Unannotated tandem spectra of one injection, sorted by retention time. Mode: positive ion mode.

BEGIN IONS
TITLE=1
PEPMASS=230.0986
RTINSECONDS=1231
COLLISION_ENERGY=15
97.064 29
104.025 93
111.024 100
113.109 22
125.067 32
131.013 47
132.976 28
135.005 34
151.013 29
159.045 69
166.089 28
183.019 43
201.043 40
211.032 22
END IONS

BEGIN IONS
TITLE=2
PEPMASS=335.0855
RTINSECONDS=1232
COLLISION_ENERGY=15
78.984 11
81.071 8
104.943 10
117.000 5
120.939 6
122.954 32
131.015 6
136.971 14
138.949 100
139.948 6
140.947 4
140.954 5
140.963 8
156.958 40
159.044 24
160.970 5
162.984 13
164.964 25
164.979 5
176.962 8
176.999 5
178.977 4
182.986 7
189.000 5
190.977 15
194.975 8
200.998 19
202.976 11
205.030 9
219.007 53
220.002 4
220.010 9
245.018 4
261.051 40
262.049 6
263.050 4
END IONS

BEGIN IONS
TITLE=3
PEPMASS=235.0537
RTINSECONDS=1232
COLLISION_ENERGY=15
87.023 12
113.102 10
116.996 8
122.955 11
124.952 8
124.975 8
130.134 19
138.948 100
140.944 13
148.076 8
158.956 9
164.958 8
169.953 25
175.106 14
176.068 11
176.961 20
183.879 8
190.906 14
190.973 9
194.970 15
197.044 14
199.035 11
217.040 20
223.876 10
END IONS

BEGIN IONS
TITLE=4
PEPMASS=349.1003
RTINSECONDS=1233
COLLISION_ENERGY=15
79.055 9
81.069 21
104.947 11
110.001 9
110.963 7
122.954 18
124.972 7
138.948 68
140.963 25
140.968 10
146.952 7
146.992 7
148.964 12
155.978 18
156.958 22
162.979 9
164.963 55
170.976 10
172.967 8
176.959 16
178.978 37
180.992 13
189.885 9
190.979 27
191.982 9
200.997 30
217.024 9
217.029 8
219.008 100
220.005 11
220.010 18
221.005 12
223.078 8
261.052 53
300.135 12
305.906 10
END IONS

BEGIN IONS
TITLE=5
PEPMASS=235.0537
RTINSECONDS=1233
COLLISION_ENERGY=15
85.976 7
101.138 10
121.079 8
124.953 7
128.118 14
138.950 100
139.950 7
146.954 6
150.097 7
156.965 12
159.047 9
169.015 7
172.968 5
173.969 7
191.030 7
198.912 7
217.042 11
235.055 16
END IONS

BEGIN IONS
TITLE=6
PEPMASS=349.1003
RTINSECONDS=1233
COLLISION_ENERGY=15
79.051 15
95.083 10
97.059 11
106.962 8
122.956 22
138.949 100
140.966 64
142.097 8
144.977 11
146.950 24
148.967 17
148.972 11
156.959 42
159.047 9
162.980 15
162.985 49
163.983 18
164.963 41
167.081 12
170.988 11
176.999 18
179.983 15
180.994 9
188.995 21
190.978 41
192.975 14
200.999 41
208.985 10
219.007 72
221.000 11
257.089 11
261.053 99
277.024 11
291.128 11
313.158 11
326.019 15
END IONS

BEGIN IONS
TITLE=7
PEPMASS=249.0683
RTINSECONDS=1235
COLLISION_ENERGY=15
50.939 42
54.051 29
55.915 79
56.007 28
64.904 93
65.021 32
65.912 31
70.076 55
75.955 31
83.060 33
88.922 60
90.012 29
94.910 32
97.075 34
105.979 60
106.874 31
110.150 57
121.949 56
128.927 29
133.875 34
137.918 34
138.949 100
144.928 43
146.087 30
166.060 61
172.213 31
174.981 29
177.059 29
209.781 33
217.038 42
222.185 38
224.888 34
225.892 29
228.752 30
229.212 39
231.211 35
END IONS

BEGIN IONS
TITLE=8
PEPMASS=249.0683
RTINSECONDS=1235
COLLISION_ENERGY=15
105.017 71
112.976 71
118.127 57
122.955 100
138.950 50
140.965 54
152.964 50
159.044 89
170.021 64
177.109 68
184.996 86
200.062 96
218.087 68
224.194 54
233.086 79
249.067 79
END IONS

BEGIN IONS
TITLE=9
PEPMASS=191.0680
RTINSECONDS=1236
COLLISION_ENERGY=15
50.047 29
78.005 35
78.983 51
78.987 42
89.002 29
92.998 73
97.014 42
103.019 63
112.964 48
113.003 29
115.022 100
117.051 54
122.985 67
129.036 37
131.016 62
132.077 35
146.031 31
159.042 75
164.081 33
173.934 52
END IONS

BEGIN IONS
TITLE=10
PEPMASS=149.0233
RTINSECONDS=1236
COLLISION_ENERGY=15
62.990 38
72.921 47
77.005 100
113.005 40
131.014 57
135.831 68
145.171 57
END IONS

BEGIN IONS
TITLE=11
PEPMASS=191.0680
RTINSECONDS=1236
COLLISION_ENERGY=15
62.990 26
71.084 28
78.985 40
79.053 19
87.025 16
103.021 100
105.908 13
117.035 16
120.016 57
121.032 12
129.033 13
131.012 54
133.029 24
142.035 34
164.962 15
END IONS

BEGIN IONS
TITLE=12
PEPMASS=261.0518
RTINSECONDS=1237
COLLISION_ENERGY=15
53.034 30
78.063 24
81.927 39
85.970 31
95.099 32
101.848 27
107.057 54
108.094 45
121.997 43
122.953 38
123.983 41
124.945 29
134.860 31
138.947 100
146.952 33
146.964 43
148.951 37
151.973 25
166.128 30
168.872 25
178.982 29
186.952 33
187.821 26
191.809 33
193.024 25
194.018 44
194.775 45
198.892 30
204.248 33
206.153 30
210.015 25
211.921 84
218.863 35
223.214 37
234.870 33
239.218 33
END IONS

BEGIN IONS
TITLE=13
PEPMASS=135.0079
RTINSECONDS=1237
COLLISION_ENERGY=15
62.990 29
69.001 91
78.984 100
78.986 34
85.894 18
122.125 54
125.133 50
129.027 20
END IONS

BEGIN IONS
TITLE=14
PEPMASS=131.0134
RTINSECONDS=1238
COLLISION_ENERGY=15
78.986 100
86.989 49
93.001 19
107.471 22
END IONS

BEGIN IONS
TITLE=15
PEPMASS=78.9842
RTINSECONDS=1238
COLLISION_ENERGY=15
64.651 100
END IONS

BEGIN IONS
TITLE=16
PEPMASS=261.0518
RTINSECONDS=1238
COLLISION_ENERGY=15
69.044 28
87.968 21
103.018 24
104.945 100
122.952 44
123.951 22
124.948 30
130.959 24
138.944 50
138.949 77
138.953 33
139.946 28
140.114 28
143.079 40
146.955 74
150.102 24
156.959 28
162.979 19
163.122 46
164.964 46
164.973 22
176.996 29
179.067 22
182.987 32
185.005 45
207.028 36
209.173 21
219.002 28
227.080 23
227.086 24
244.197 33
246.070 38
END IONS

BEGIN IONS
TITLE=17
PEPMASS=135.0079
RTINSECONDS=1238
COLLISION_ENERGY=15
51.352 100
75.961 78
END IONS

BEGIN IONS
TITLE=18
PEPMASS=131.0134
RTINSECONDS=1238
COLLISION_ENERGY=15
74.222 28
76.369 23
76.778 95
92.886 55
101.214 100
113.069 27
END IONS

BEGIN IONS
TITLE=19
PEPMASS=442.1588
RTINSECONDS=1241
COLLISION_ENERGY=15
53.021 22
53.959 20
56.069 27
71.039 26
78.981 21
78.986 23
79.031 25
80.925 24
86.937 30
116.012 21
116.997 24
129.034 26
129.048 22
140.949 20
159.044 100
169.921 27
208.013 30
223.037 44
249.909 22
254.006 29
266.258 27
275.221 20
279.837 26
303.148 22
337.752 25
347.189 22
369.792 31
370.751 31
372.761 39
375.849 27
383.093 22
383.981 32
392.718 32
399.014 39
401.404 25
442.157 26
END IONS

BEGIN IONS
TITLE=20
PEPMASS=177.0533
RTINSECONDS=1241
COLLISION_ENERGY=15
62.991 55
78.985 100
79.975 17
79.983 14
89.006 19
101.006 25
103.019 19
104.025 12
104.998 53
113.004 46
115.020 27
116.999 31
122.091 13
130.033 13
131.010 13
135.004 13
135.009 43
138.061 17
141.033 24
157.027 13
159.044 18
159.058 14
170.101 45
END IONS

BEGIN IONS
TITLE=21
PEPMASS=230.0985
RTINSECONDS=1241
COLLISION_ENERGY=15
78.985 27
82.067 34
103.020 71
108.974 59
116.995 29
133.993 30
141.033 32
143.036 66
144.019 27
144.076 39
149.076 36
157.024 32
157.958 100
159.043 71
161.046 27
192.878 27
201.071 59
210.920 55
216.013 36
220.116 29
END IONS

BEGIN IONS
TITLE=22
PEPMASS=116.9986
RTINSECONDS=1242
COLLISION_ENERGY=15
56.503 100
END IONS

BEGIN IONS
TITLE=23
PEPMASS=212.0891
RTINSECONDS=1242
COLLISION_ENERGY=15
78.984 100
107.994 19
122.955 43
132.045 27
133.031 33
135.009 28
138.949 27
139.947 19
140.963 62
154.116 38
176.064 21
212.089 27
END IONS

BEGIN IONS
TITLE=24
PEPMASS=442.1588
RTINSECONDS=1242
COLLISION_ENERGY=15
78.986 46
79.015 8
105.000 8
115.019 7
129.033 8
131.005 30
131.012 4
133.011 12
135.009 29
148.069 12
159.044 100
160.045 9
161.040 15
176.106 8
186.032 16
220.075 7
252.992 7
258.733 8
375.861 21
END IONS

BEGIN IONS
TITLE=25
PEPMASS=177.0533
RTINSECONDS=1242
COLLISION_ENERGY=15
62.990 39
63.989 7
78.985 100
79.039 6
80.057 9
85.011 8
87.014 45
91.056 7
97.073 16
104.996 5
105.000 20
107.021 6
116.999 38
126.912 8
127.018 6
129.031 12
129.036 30
131.013 7
134.029 12
135.008 51
158.027 6
159.039 10
159.044 32
160.048 21
END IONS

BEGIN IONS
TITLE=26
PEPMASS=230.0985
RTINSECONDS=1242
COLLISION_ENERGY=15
78.985 72
81.071 41
81.974 19
96.068 20
113.003 28
116.998 20
125.091 20
133.028 31
135.009 68
140.964 23
148.943 22
152.116 19
153.992 28
157.086 27
159.043 100
177.146 24
189.093 22
END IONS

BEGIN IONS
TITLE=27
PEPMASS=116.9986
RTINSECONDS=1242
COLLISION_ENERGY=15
111.090 100
END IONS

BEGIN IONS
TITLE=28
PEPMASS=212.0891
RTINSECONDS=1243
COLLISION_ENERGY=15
68.049 32
78.985 72
84.079 83
98.080 30
113.106 51
115.021 51
116.997 49
117.070 60
122.954 43
125.070 72
133.073 53
137.861 100
138.951 47
140.965 32
141.006 36
157.084 36
END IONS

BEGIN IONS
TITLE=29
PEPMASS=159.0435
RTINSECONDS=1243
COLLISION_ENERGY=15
53.080 63
53.941 51
60.069 38
64.886 32
66.088 65
74.012 33
74.045 48
75.099 32
77.891 56
77.947 43
81.868 32
81.974 38
86.935 53
93.885 44
97.004 54
101.009 33
102.117 44
102.915 38
107.114 33
108.920 47
111.017 67
112.880 32
113.003 66
113.008 41
116.999 80
117.147 33
131.015 36
132.835 38
139.996 100
142.042 37
144.880 40
154.827 46
156.058 58
157.028 55
157.047 81
159.044 51
END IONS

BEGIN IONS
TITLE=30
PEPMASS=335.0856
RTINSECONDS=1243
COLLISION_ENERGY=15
79.054 7
81.071 7
104.946 5
116.998 10
122.955 35
131.014 7
138.949 100
140.947 8
140.964 13
146.954 10
156.958 27
159.042 10
159.047 8
160.970 4
162.980 5
162.985 11
164.959 9
164.964 12
172.970 6
174.982 6
176.962 9
182.989 7
188.997 7
190.978 17
191.976 4
194.974 22
200.999 19
202.978 5
219.009 49
220.007 6
221.005 12
232.987 6
261.052 58
262.053 5
263.050 9
321.134 6
END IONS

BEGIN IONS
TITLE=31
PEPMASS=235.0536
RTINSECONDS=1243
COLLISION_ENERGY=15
78.987 20
106.977 18
114.949 22
120.937 18
138.949 100
141.034 17
143.146 28
149.020 29
154.978 22
156.957 29
158.991 16
159.042 18
180.993 22
190.972 33
192.063 66
194.971 44
194.975 18
221.097 18
229.053 31
235.051 60
END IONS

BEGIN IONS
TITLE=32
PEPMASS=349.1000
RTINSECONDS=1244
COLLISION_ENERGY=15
79.053 12
81.069 7
111.086 6
122.954 31
123.953 12
129.037 9
134.954 6
138.948 100
140.947 17
141.961 10
142.960 6
148.970 16
153.965 8
156.957 5
156.962 6
162.983 30
163.989 6
164.961 8
166.973 8
168.977 6
178.975 6
189.953 34
190.977 15
192.972 9
200.994 11
200.999 9
207.012 10
219.005 31
219.010 47
221.003 8
239.114 7
261.045 9
261.052 38
303.126 6
322.165 6
349.101 18
END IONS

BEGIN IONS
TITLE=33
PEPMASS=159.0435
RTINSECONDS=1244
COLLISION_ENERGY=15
62.989 14
63.039 17
87.025 21
103.021 32
113.004 42
116.056 15
116.999 100
129.036 30
131.012 31
135.010 19
159.045 36
END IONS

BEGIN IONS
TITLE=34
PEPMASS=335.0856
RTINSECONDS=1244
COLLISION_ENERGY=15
78.985 12
79.055 14
81.070 9
122.955 20
123.953 8
131.015 6
136.967 5
138.949 100
139.949 18
140.946 12
140.965 18
156.959 25
158.951 7
159.044 20
162.979 9
162.985 35
164.964 26
172.966 7
174.986 5
176.963 8
178.978 7
180.994 9
182.990 5
188.998 17
190.977 30
194.968 12
194.975 13
200.998 20
202.977 20
206.972 5
219.008 59
221.001 12
221.988 5
261.052 41
262.050 8
263.047 5
END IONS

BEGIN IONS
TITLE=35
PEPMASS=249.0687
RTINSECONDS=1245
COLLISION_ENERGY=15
90.053 81
117.000 42
123.094 42
138.949 86
144.044 37
158.117 49
159.991 47
162.096 44
163.130 100
165.110 70
195.072 44
END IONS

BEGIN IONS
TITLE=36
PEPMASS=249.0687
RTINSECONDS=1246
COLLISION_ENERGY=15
93.974 47
116.973 69
147.109 53
153.966 100
176.958 47
190.995 53
196.068 47
END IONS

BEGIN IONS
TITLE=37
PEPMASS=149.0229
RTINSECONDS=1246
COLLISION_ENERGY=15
75.087 59
77.006 100
84.082 26
102.089 36
126.136 50
133.999 17
END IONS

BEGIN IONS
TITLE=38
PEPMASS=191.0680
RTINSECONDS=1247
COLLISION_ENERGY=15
62.990 100
65.914 19
68.977 21
72.098 21
89.933 22
92.926 19
95.867 23
98.030 26
98.860 25
101.972 21
105.861 36
106.952 19
114.970 26
115.018 36
115.139 28
116.999 25
117.864 24
119.017 42
120.085 28
124.988 25
128.075 25
131.011 74
132.842 33
133.886 28
136.149 34
139.100 26
144.885 19
158.986 21
159.043 23
174.222 28
179.998 26
182.052 26
182.180 31
183.069 25
184.211 39
185.167 42
END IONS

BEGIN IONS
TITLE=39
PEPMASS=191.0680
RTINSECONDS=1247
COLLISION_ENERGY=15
61.011 36
62.992 35
86.990 20
89.006 23
93.000 23
101.007 17
103.004 47
103.019 100
115.021 48
117.032 38
119.000 25
119.013 30
131.011 49
139.016 41
142.035 19
151.122 25
157.024 35
END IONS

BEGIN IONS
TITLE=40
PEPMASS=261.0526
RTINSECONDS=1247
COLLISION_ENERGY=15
63.046 51
77.106 42
78.984 100
82.984 41
87.034 55
99.943 38
103.969 37
122.954 52
134.071 40
135.980 65
136.968 43
138.949 69
139.971 46
141.038 38
142.180 44
145.968 78
152.042 43
152.855 73
156.947 55
165.967 53
180.994 42
182.989 39
189.892 39
195.979 52
202.860 92
205.148 67
210.058 85
215.825 42
216.807 75
232.058 47
237.911 76
240.261 42
243.256 56
244.125 41
248.974 39
251.814 43
END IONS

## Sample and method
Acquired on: Waters SYNAPT G2-S
